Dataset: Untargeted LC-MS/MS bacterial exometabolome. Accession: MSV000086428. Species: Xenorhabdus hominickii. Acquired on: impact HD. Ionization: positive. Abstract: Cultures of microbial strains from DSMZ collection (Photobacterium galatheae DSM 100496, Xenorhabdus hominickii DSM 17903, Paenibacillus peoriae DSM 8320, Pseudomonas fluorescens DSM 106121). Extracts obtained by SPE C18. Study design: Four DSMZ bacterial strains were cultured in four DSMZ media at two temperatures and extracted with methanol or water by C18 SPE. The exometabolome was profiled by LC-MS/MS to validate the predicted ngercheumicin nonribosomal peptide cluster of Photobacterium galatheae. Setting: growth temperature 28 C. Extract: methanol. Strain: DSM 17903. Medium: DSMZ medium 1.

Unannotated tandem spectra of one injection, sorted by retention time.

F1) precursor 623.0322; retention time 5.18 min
```text
289.9239   6
331.9393   10
351.9454   6
353.9462   4
393.9594   16
413.9674   14
415.9634   13
455.9801   11
475.9873   17
477.9846   27
540.0024   74
541.0070   8
558.0129   22
559.0190   4
623.0327   100
```

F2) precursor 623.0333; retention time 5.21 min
```text
287.9318   4
291.9185   5
331.9407   11
351.9465   7
353.9414   5
393.9613   17
395.9599   5
413.9670   13
415.9662   13
455.9785   18
457.9775   5
475.9865   18
477.9829   31
478.9817   5
540.0041   87
541.0043   11
558.0146   33
623.0320   100
```

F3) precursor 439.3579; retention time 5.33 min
```text
70.0128   14
70.9988   4
95.0416   8
112.0451   18
114.0608   7
115.0429   6
116.0310   29
117.0322   7
149.0977   4
158.0612   32
161.1027   4
175.0892   30
376.3174   4
380.3059   15
381.3087   6
422.3279   11
423.3229   5
439.3589   100
```

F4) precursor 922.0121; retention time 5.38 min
```text
186.9664   6
614.9854   4
922.0170   100
```

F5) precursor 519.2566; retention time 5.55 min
```text
104.9572   2
120.0425   2
235.1072   2
270.1609   2
325.1096   2
517.2375   2
517.3679   14
519.2565   100
```

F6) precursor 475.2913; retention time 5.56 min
```text
123.0414   8
128.9176   6
186.9672   6
219.1123   7
228.9612   12
251.0254   62
252.0303   10
307.0941   100
308.0951   18
363.1587   54
364.1658   23
419.2343   7
473.3381   100
```

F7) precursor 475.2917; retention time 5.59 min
```text
128.9150   4
147.0853   3
228.9623   6
251.0252   76
252.0312   10
307.0934   86
308.0997   12
325.1072   4
337.0931   4
363.1612   100
364.1664   19
473.3055   5
473.3415   28
```

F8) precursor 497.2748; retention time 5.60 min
```text
80.8980   6
237.0916   5
253.0863   8
385.1410   5
441.2058   22
442.2128   12
497.2765   100
```

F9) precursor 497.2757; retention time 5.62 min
```text
104.9508   8
160.9845   6
186.9689   5
268.9939   5
293.1599   5
441.2078   23
442.2203   10
497.2757   100
```

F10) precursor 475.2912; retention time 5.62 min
```text
80.9011   4
104.9481   7
174.9844   5
251.0249   100
252.0267   13
307.0935   88
308.0960   18
363.1617   91
364.1633   33
419.2267   8
473.3333   30
```

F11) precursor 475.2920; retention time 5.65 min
```text
104.9506   2
147.0817   3
174.9891   2
186.9706   2
251.0259   84
252.0313   8
269.0367   2
307.0934   100
308.0964   19
325.1023   3
363.1589   78
364.1616   21
419.2284   11
420.2297   4
473.3419   10
```

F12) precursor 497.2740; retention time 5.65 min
```text
177.0549   3
186.9688   3
209.0519   3
441.2136   29
442.2151   11
497.2734   100
```

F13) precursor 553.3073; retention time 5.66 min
```text
128.9126   3
228.9647   6
251.0274   17
252.0319   4
269.0393   3
307.0947   56
308.0983   15
363.1597   100
364.1634   25
381.1730   3
419.2271   37
420.2319   8
421.2271   3
475.2974   4
476.2913   5
497.2819   4
550.6265   28
551.6300   13
```

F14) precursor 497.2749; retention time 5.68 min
```text
104.9513   6
137.0234   1
186.9648   4
235.0293   1
269.1083   1
385.1434   2
441.2085   25
442.2099   8
443.2112   2
459.2299   1
497.2749   100
```

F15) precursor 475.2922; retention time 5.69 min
```text
104.9502   3
147.0828   2
251.0257   80
252.0281   10
253.0318   3
269.0384   4
307.0936   100
308.0977   17
325.1035   3
363.1602   86
364.1647   25
419.2282   8
473.3477   3
```

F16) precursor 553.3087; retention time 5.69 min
```text
104.9480   2
251.0251   21
252.0277   2
307.0937   37
308.0963   11
363.1614   100
364.1632   25
381.1693   3
419.2260   29
420.2341   5
475.2890   4
476.2935   3
550.6249   17
551.6297   9
```

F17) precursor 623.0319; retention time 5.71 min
```text
269.9162   4
291.9199   4
331.9412   5
351.9476   4
353.9417   4
393.9628   13
413.9687   10
415.9630   14
455.9796   12
457.9764   4
475.9872   12
477.9845   24
478.9867   4
540.0033   71
541.0037   10
558.0151   27
623.0315   100
```

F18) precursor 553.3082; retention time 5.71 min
```text
104.9485   3
228.9614   5
237.0883   3
251.0267   17
253.0342   2
307.0934   48
308.1008   10
309.0997   3
325.1004   3
363.1608   100
364.1648   17
419.2253   36
420.2328   7
421.2253   3
475.2917   8
476.2995   3
550.6281   23
551.6263   13
```

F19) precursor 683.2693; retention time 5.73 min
```text
123.0384   4
186.9684   6
228.9613   12
292.9418   5
337.0920   5
519.2564   100
520.2609   53
683.2665   6
```

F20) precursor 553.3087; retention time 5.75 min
```text
123.0020   5
179.0766   3
186.9724   4
222.9412   4
228.9606   5
251.0258   19
252.0270   3
261.1164   3
307.0932   60
308.0977   10
363.1608   100
364.1627   18
365.1632   3
419.2273   26
420.2289   7
475.2906   7
550.6254   35
551.6306   20
```

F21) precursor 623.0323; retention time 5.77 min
```text
287.9296   5
289.9280   5
311.9349   4
331.9368   9
351.9485   6
393.9599   17
395.9588   4
413.9684   14
415.9647   13
455.9780   13
475.9877   16
477.9835   27
478.9818   5
540.0022   80
541.0128   10
558.0134   28
620.4435   4
623.0316   100
```

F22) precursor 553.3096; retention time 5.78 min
```text
104.9472   3
209.0887   3
228.9602   10
251.0253   15
252.0318   4
304.9646   4
307.0942   49
308.0938   5
363.1614   100
363.9193   4
364.1682   12
419.2303   22
420.2331   6
475.2915   3
476.2878   4
550.4080   4
550.6263   48
551.6298   26
```

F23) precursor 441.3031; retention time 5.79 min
```text
93.0252   12
146.0236   9
188.0420   100
197.0502   9
205.0767   13
```

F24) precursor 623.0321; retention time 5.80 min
```text
289.9265   4
291.9218   4
331.9401   8
351.9478   5
353.9497   4
373.9538   4
393.9596   15
413.9659   10
415.9643   9
455.9815   11
457.9751   5
475.9864   16
477.9833   30
540.0034   71
541.0060   11
558.0146   27
559.0178   4
623.0311   100
```

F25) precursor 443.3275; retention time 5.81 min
```text
159.0588   8
173.0501   3
186.9652   3
188.0414   20
189.0458   4
441.2287   3
443.3262   100
```

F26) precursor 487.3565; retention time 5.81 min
```text
80.8996   6
104.9501   11
123.0031   4
186.9657   7
485.1070   36
487.3546   100
```

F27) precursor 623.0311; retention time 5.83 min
```text
228.9607   3
287.9295   4
289.9255   6
290.9133   3
331.9410   8
351.9472   5
353.9445   5
393.9609   14
413.9683   7
415.9636   12
455.9788   13
475.9883   15
477.9829   27
478.9759   4
540.0034   73
541.0081   8
558.0140   27
623.0330   100
```

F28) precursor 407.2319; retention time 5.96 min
```text
104.9504   12
162.9189   5
184.8610   7
186.9698   5
261.0531   7
351.1618   5
377.1941   5
407.2329   100
```

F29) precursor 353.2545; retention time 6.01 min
```text
104.9500   100
107.9240   7
184.8604   6
186.9665   30
209.0536   6
268.9829   11
293.1271   5
```

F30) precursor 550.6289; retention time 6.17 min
```text
137.0198   2
165.0583   3
184.8625   8
186.9667   3
235.1092   3
242.8276   2
251.0266   2
266.8700   3
307.0931   5
363.1617   15
419.2245   2
495.2477   2
550.6271   100
```

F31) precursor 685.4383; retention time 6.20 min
```text
123.0020   4
181.0535   5
226.8565   5
228.9633   6
500.8657   5
519.2592   23
520.2569   6
685.4380   100
```

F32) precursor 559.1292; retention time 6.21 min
```text
128.9137   3
184.8609   18
223.0396   8
225.0320   5
228.9597   9
244.9353   3
268.9810   4
299.0465   5
301.0448   6
337.0854   4
357.0618   6
359.0526   3
437.8640   3
475.2877   7
519.2719   4
557.3379   5
557.4336   3
559.1270   100
```

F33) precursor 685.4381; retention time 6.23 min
```text
184.8627   10
186.9656   5
290.9793   5
301.1981   5
519.2599   25
519.3029   6
605.3589   6
629.4315   6
685.4370   100
```

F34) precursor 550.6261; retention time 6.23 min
```text
184.8611   9
186.9678   5
223.0398   27
224.0394   4
225.0209   19
266.8720   5
284.9911   14
297.0655   5
299.0456   17
301.1930   6
303.0060   6
307.0851   5
355.0592   34
356.0605   5
363.1647   4
371.0902   9
373.0733   4
550.6271   100
```

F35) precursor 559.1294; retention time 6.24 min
```text
104.9523   2
184.8619   4
223.0384   4
224.0418   5
225.0334   4
226.0191   4
227.0200   3
284.9932   3
286.9886   7
299.0472   5
300.0450   3
301.0426   7
301.1978   10
357.0608   7
358.0508   2
474.2860   5
557.4243   3
559.1284   100
```

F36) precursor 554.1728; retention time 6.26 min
```text
91.0110   11
223.0397   85
224.0436   11
225.0183   50
227.0114   11
281.0346   10
284.9928   39
299.0457   71
300.0441   15
301.1970   18
307.1003   11
355.0577   100
356.0587   20
357.0544   27
359.0179   10
371.0900   13
550.6283   14
551.6296   51
```

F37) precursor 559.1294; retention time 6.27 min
```text
184.8602   10
223.0395   12
224.0389   4
225.0212   5
225.0399   8
227.0173   5
228.9619   13
298.0737   5
299.0437   6
300.0484   6
301.0417   9
301.1969   17
302.1988   5
357.0550   6
474.2889   7
475.2909   5
519.2585   4
559.1291   100
```

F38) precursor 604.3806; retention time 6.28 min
```text
184.8611   2
271.1015   1
301.2046   1
302.2027   1
327.2169   3
337.0907   1
346.7776   1
365.1290   1
490.2337   1
519.2565   7
520.2570   5
546.3004   1
548.3208   7
549.3237   2
550.3260   1
601.4398   1
602.3660   15
604.3823   100
```

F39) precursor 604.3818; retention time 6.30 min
```text
184.8636   1
301.1937   1
327.2152   2
328.2152   1
474.2425   1
492.2547   1
519.2568   5
520.2625   2
521.2637   1
546.3037   3
547.3006   1
548.3123   5
549.3173   2
550.3422   1
601.4371   1
602.3656   16
604.3824   100
```

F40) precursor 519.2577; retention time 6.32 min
```text
184.8596   2
186.9710   2
444.3713   2
516.3932   3
517.3507   3
519.2581   100
```

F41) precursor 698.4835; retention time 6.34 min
```text
184.8602   2
282.2588   1
337.0880   2
508.4701   2
522.4482   31
523.4515   13
524.4500   2
564.4683   1
698.4819   100
```

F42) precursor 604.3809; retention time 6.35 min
```text
64.9264   2
184.8615   8
185.8608   2
186.9700   2
266.8711   2
279.1392   3
327.2101   5
346.7796   2
474.2424   2
519.2584   14
520.2654   7
546.2977   2
547.2983   3
548.3174   8
549.3321   2
601.4453   3
602.3655   42
604.3812   100
```

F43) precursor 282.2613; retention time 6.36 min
```text
81.0201   55
88.0300   100
98.0607   73
102.0498   81
114.0486   82
```

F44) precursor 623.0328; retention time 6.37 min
```text
204.9464   4
289.9272   6
329.9432   4
331.9362   4
351.9469   8
353.9431   4
393.9595   13
413.9667   9
415.9659   9
455.9813   14
457.9738   4
475.9875   18
477.9845   37
540.0028   76
541.0023   9
558.0112   24
559.0189   5
623.0317   100
```

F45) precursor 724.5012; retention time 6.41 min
```text
83.0377   1
162.8734   1
184.8551   1
228.9588   1
285.7946   1
337.0943   1
360.1873   1
532.4705   1
548.4620   29
549.4656   10
550.4699   1
590.4680   1
685.4406   16
686.4478   5
721.4654   3
721.5402   1
722.4773   1
724.5016   100
```

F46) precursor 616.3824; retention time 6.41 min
```text
184.8588   5
187.0054   1
226.8524   3
237.1244   1
279.1400   2
336.1356   2
337.0918   3
346.7771   2
479.2548   1
504.2462   2
535.3210   8
536.3220   4
539.9913   3
560.3177   7
561.3184   2
562.3288   3
613.4340   2
616.3821   100
```

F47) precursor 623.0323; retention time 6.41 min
```text
331.9390   9
351.9468   6
353.9435   4
393.9613   18
413.9720   11
415.9588   8
455.9799   15
457.9815   4
475.9895   15
477.9827   32
478.9802   5
540.0032   83
541.0088   12
558.0151   31
623.0326   100
```

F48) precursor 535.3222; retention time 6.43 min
```text
104.9501   1
128.9174   1
137.0197   1
165.0546   2
184.8586   10
185.8627   1
209.9166   1
266.8777   1
282.2595   3
307.0937   2
346.7725   1
363.1613   2
423.1931   1
479.2542   6
480.2589   2
497.2788   2
533.3812   2
535.3234   100
```

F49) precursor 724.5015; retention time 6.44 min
```text
140.0353   2
186.9696   2
191.0455   2
282.2491   2
337.0880   2
369.1857   2
530.4472   2
534.4869   2
548.4622   27
549.4637   17
550.4691   3
551.3288   2
685.4341   34
686.4374   11
687.4513   2
721.3780   2
721.4758   4
724.5002   100
```

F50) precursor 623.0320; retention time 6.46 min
```text
184.8593   4
289.9269   7
331.9384   8
393.9635   11
413.9652   8
415.9600   9
455.9792   10
475.9889   14
477.9830   22
540.0034   76
541.0049   8
558.0169   17
559.0143   5
623.0329   100
```

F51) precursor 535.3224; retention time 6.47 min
```text
184.8601   16
193.0539   6
225.0140   4
251.0287   7
251.0712   6
266.8734   6
282.2621   27
283.2581   6
307.0930   9
322.9041   7
325.1105   4
363.1597   5
473.3947   5
479.2355   4
479.2743   6
497.2789   7
533.4421   5
535.3199   100
```

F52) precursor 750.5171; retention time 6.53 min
```text
184.8609   4
198.9955   2
346.7747   3
574.4763   22
575.4816   13
576.5126   2
598.4869   2
695.4599   3
747.4915   4
748.4763   2
750.5169   100
```

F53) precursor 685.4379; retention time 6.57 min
```text
184.8601   4
506.4522   54
507.4558   17
508.4573   5
519.2620   4
682.4905   100
683.4914   52
685.4380   62
```

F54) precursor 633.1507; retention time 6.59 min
```text
184.8607   3
223.0400   5
224.0380   4
225.0169   2
225.0352   3
284.9972   3
286.9843   2
299.0451   4
300.0475   4
301.0437   5
355.0620   6
356.0566   7
357.0585   11
358.0610   4
359.0554   3
361.0143   2
373.0908   2
633.1519   100
```

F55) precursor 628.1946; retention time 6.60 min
```text
167.0240   15
223.0401   52
224.0441   10
225.0193   24
284.9920   34
285.9926   9
299.0457   63
300.0492   15
301.0437   9
355.0580   100
356.0589   26
357.0567   20
359.0162   28
360.0184   12
371.0920   27
372.0926   9
373.0743   9
429.0817   9
```

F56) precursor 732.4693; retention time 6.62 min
```text
184.8609   1
337.0943   1
346.7712   1
534.4900   1
535.4939   1
562.4913   1
575.5120   1
576.4979   1
602.3228   1
674.3901   2
676.4026   5
676.5165   1
677.4094   2
729.0122   1
729.5309   1
730.4560   21
732.4688   100
```

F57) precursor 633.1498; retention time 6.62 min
```text
184.8602   4
223.0409   9
224.0412   3
225.0299   3
286.9892   4
299.0468   4
300.0460   6
301.0424   6
329.2292   4
355.0548   8
356.0603   4
357.0555   10
358.0641   3
359.0133   5
361.0145   6
371.0889   5
631.4398   4
633.1484   100
```

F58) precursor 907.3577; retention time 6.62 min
```text
247.1433   1
691.2658   1
726.5140   5
727.5187   2
728.5079   1
730.4854   1
731.5015   1
748.4995   1
886.3729   1
887.3884   1
907.3562   100
```

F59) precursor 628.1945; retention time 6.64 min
```text
72.9971   7
167.0231   10
223.0401   48
225.0219   21
284.9918   27
285.9903   10
299.0461   53
300.0460   23
301.0432   9
303.0030   9
355.0583   100
356.0596   33
357.0543   18
359.0166   18
360.0149   9
371.0911   18
373.0658   8
429.0809   11
```

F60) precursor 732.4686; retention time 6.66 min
```text
244.2080   5
245.2087   1
292.2828   4
293.2895   1
310.2960   7
518.4917   3
536.5014   30
537.5064   13
538.5045   2
554.5128   9
555.5171   3
674.3863   2
676.4032   5
677.4103   2
728.5140   1
729.5234   4
730.4549   41
732.4693   100
```

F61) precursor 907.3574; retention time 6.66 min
```text
435.2767   1
550.4824   1
552.0338   1
726.5174   15
727.5178   6
728.5178   2
748.5022   2
752.4488   1
768.2947   1
886.3725   1
887.3762   1
907.3555   100
```

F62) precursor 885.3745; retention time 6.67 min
```text
119.0453   43
120.0493   6
377.0454   6
455.0951   9
495.1301   5
649.2104   13
689.2418   21
690.2514   7
726.5200   7
727.5197   5
748.4961   100
749.5003   26
750.5031   8
767.2965   39
768.2939   15
807.3259   23
808.3281   15
885.3744   65
```

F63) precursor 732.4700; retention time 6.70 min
```text
244.2052   13
245.2093   2
292.2827   14
293.2859   3
310.2953   25
311.2976   6
328.3066   3
518.4898   9
519.4918   4
536.5015   100
537.5045   39
538.5083   7
554.5121   27
555.5161   10
556.5192   3
712.5381   3
730.4562   4
732.4679   8
```

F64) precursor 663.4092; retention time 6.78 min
```text
151.0394   1
279.1378   3
407.2307   1
533.2671   1
551.3214   1
607.3452   6
608.3450   2
609.3453   1
663.4091   100
```

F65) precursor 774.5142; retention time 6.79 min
```text
158.9706   1
160.9506   2
184.8601   1
220.9833   1
238.9923   1
350.2974   1
510.4861   1
511.4909   1
548.3226   1
602.5105   17
603.5165   3
604.5279   1
713.5157   1
715.5037   1
756.5099   3
757.5067   2
771.5895   1
774.5144   100
```

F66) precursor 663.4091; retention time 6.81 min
```text
184.8599   1
279.1386   3
407.2312   1
495.2601   1
533.2665   1
551.3188   1
607.3512   5
608.3479   1
609.3476   1
663.4094   100
```

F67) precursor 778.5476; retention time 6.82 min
```text
413.2577   1
602.5126   23
603.5147   7
604.5156   1
757.5068   2
758.5179   1
774.5118   9
775.5184   49
776.5225   16
778.5470   100
```

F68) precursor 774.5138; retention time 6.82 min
```text
104.9507   1
132.9499   1
160.9495   1
162.8820   1
184.8616   1
202.9678   1
220.9759   1
302.1330   1
372.2695   1
548.3102   1
576.4971   1
602.5111   12
603.5146   3
712.5085   1
756.5072   4
757.5025   2
774.5132   100
```

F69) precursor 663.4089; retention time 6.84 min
```text
104.9510   2
136.0273   2
184.8606   5
197.0500   2
202.8752   2
279.1390   2
439.1974   3
495.2525   2
496.2726   2
533.2735   3
551.2798   2
551.3236   6
552.3306   3
607.3417   7
608.3506   4
660.5144   2
661.4340   2
663.4090   100
```

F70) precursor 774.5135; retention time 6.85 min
```text
184.8598   2
202.9646   1
220.9761   2
234.0941   1
242.8230   1
332.9965   1
444.7144   1
511.4854   1
602.5124   9
603.5103   4
687.4624   1
714.5082   1
756.4968   3
757.5081   3
758.5168   1
771.5200   1
772.6143   1
774.5145   100
```

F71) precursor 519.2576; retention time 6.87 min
```text
184.8604   4
186.9688   1
207.0751   2
242.8268   1
255.0981   2
270.2976   1
305.1252   1
516.3682   2
517.4154   3
519.2565   100
```

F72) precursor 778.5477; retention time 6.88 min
```text
295.1351   2
346.7747   3
435.2873   2
559.5255   2
602.5109   25
603.5195   12
757.5207   2
774.5150   6
775.5182   33
776.3693   2
776.5225   17
778.5475   100
```

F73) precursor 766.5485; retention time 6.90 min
```text
102.0859   1
590.5117   24
591.5159   9
592.5172   2
632.5243   1
766.5486   100
```

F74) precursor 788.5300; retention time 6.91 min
```text
160.9499   1
220.9791   1
550.5240   1
562.3300   1
732.5082   2
733.5035   1
770.5209   3
771.5253   1
786.5385   1
788.5303   100
```
